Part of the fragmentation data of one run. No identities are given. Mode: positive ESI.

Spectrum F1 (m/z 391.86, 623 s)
strong (>30%): 148.86 166.65 260.43 278.63
medium (5-30%): 112.57 259.75
weak (<5%): 258.89 277.52

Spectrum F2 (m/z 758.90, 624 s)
strong (>30%): 298.47 428.83 502.69
medium (5-30%): 266.80 280.86 282.58 295.60 297.07 299.53 354.66 358.47 429.75 503.71 740.52
weak (<5%): 359.38 518.67

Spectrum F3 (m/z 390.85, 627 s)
strong (>30%): 148.85 166.62 278.68
medium (5-30%): 112.52 259.32 260.41

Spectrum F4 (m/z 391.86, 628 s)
strong (>30%): 148.88 260.29 278.63
medium (5-30%): 166.67

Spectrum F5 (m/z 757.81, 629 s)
strong (>30%): 298.40 428.68 502.69
medium (5-30%): 266.72 280.98 282.44 284.58 358.41 414.81 758.14
weak (<5%): 342.17 444.70

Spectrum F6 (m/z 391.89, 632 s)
strong (>30%): 148.84 166.66 260.37 278.63

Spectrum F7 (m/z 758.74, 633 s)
strong (>30%): 298.49 428.72 502.71
medium (5-30%): 266.73 280.81 282.31 297.26 299.46 354.75 358.50 414.78 429.73 503.73 740.51
weak (<5%): 357.71

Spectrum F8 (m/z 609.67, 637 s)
strong (>30%): 354.74
medium (5-30%): 238.57 266.87 282.49 284.44 298.31 372.27 576.62 610.00

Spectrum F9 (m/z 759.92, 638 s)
strong (>30%): 298.40 299.48 428.79 429.77 502.69 503.70 504.68
medium (5-30%): 266.47 280.80 282.08 283.65 297.52 300.40 354.74 358.27 359.52 360.35 415.94 430.78 741.59 759.99
weak (<5%): 282.77

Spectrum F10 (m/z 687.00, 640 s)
strong (>30%): 428.79 429.84 430.75 431.81
medium (5-30%): 354.79 355.67 356.81 358.63 359.49 360.54 668.58 685.06 686.83
weak (<5%): 357.89 372.72

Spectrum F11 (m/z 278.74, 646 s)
strong (>30%): 148.85 166.68 204.40 278.93
medium (5-30%): 219.65 260.63 269.12
weak (<5%): 242.64

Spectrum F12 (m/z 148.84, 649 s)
strong (>30%): 148.86
medium (5-30%): 116.45
weak (<5%): 72.61 101.59 104.94 105.85 130.51 131.67 134.49

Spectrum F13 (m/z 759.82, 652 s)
strong (>30%): 298.58 299.56 428.85 429.80 502.69 503.68
medium (5-30%): 266.82 280.98 281.80 282.74 297.93 300.51 312.44 354.67 356.41 357.94 358.80 359.75 360.48 414.79 430.77 504.77 741.51 759.79
weak (<5%): 285.75

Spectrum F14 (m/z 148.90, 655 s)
strong (>30%): 148.85
medium (5-30%): 116.43 130.50
weak (<5%): 72.56 92.62 102.31 104.99 106.73 119.65 121.94 134.52

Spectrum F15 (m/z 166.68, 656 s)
strong (>30%): 148.84 166.84
medium (5-30%): 110.63 124.71 134.62 138.74 149.73 152.60
weak (<5%): 93.07 104.81

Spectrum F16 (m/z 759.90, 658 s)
strong (>30%): 298.42 299.58 428.74 429.70 502.65 503.77
medium (5-30%): 266.81 280.92 281.83 282.67 300.47 354.88 355.88 356.93 358.27 359.43 360.55 414.83 430.69 504.71 741.65
weak (<5%): 286.83 416.77

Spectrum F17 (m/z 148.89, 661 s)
strong (>30%): 148.83
medium (5-30%): 72.82 116.59
weak (<5%): 106.83 129.91 130.68 131.94

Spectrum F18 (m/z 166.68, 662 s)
strong (>30%): 148.68 166.72
medium (5-30%): 119.96 120.92 134.59 165.04
weak (<5%): 84.72 109.00 149.60 152.67 162.93

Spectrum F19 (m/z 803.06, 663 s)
strong (>30%): 472.01 474.97 546.84 708.22 714.55
medium (5-30%): 613.03 704.96 710.20 727.95 741.94 771.00 785.12 801.11 803.08

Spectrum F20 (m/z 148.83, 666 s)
strong (>30%): 148.83
medium (5-30%): 116.59 120.69
weak (<5%): 72.65 85.73 86.87 99.65 105.77 106.72 130.73 131.42 133.81 134.56 138.91

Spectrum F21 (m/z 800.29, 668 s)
strong (>30%): 390.65 688.28 741.55 747.86 763.77 790.47 799.99
medium (5-30%): 589.78 740.04

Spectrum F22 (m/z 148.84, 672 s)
strong (>30%): 148.80
medium (5-30%): 116.53 130.63 134.59
weak (<5%): 57.42 72.70 79.53 90.67 103.45 104.85 120.77

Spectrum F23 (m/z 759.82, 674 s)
strong (>30%): 298.47 299.47 429.77 502.74 503.76
medium (5-30%): 280.87 281.90 282.82 284.72 300.48 312.81 354.75 355.79 358.20 360.48 428.75 430.68 504.66 741.60
weak (<5%): 266.70 359.39 414.97 415.73 759.76

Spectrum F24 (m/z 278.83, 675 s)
strong (>30%): 148.83 204.54 278.82
medium (5-30%): 166.63 203.84 250.81 264.44 277.17
weak (<5%): 165.78 186.24

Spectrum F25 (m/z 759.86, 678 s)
strong (>30%): 298.48 299.52 429.78 502.76 503.70
medium (5-30%): 266.86 280.87 282.90 284.61 300.48 354.88 356.86 358.38 359.51 414.70 428.78 430.76 462.32 504.67 741.61
weak (<5%): 238.65 268.74 281.97 502.01

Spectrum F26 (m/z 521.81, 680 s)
strong (>30%): 395.55 409.62
medium (5-30%): 333.63 350.98 394.91 408.68 521.89
weak (<5%): 297.56

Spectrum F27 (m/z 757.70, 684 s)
strong (>30%): 297.76 298.49 428.68 502.64
medium (5-30%): 264.69 282.53 358.15 358.77 372.94 532.64 562.91 683.66 748.68
weak (<5%): 312.52 354.69 414.86 533.86

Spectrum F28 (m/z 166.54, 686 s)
strong (>30%): 148.68 166.83
medium (5-30%): 134.63 138.91 152.34
weak (<5%): 104.66 107.14 137.78 147.83

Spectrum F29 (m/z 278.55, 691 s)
strong (>30%): 166.52 204.61 260.27 278.92
medium (5-30%): 148.71 149.36 162.66 168.96 214.44 220.81 234.82 242.68 261.03 263.28 264.45
weak (<5%): 174.72

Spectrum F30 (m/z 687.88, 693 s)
strong (>30%): 360.50 429.79 430.76 431.75 432.73 687.82
medium (5-30%): 238.31 283.10 346.23 356.76 357.96 359.48 361.36 372.73 374.42 428.88 462.21 669.68 678.86
weak (<5%): 300.36 655.19 669.05 681.62

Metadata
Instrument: LCQ Advantage
Treatment: untreated
Run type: medium control
Project: Biofilm inhibitor taurolithocholic acid alters colony morphology, specialized metabolism, and virulence of Pseudomonas aeruginosa
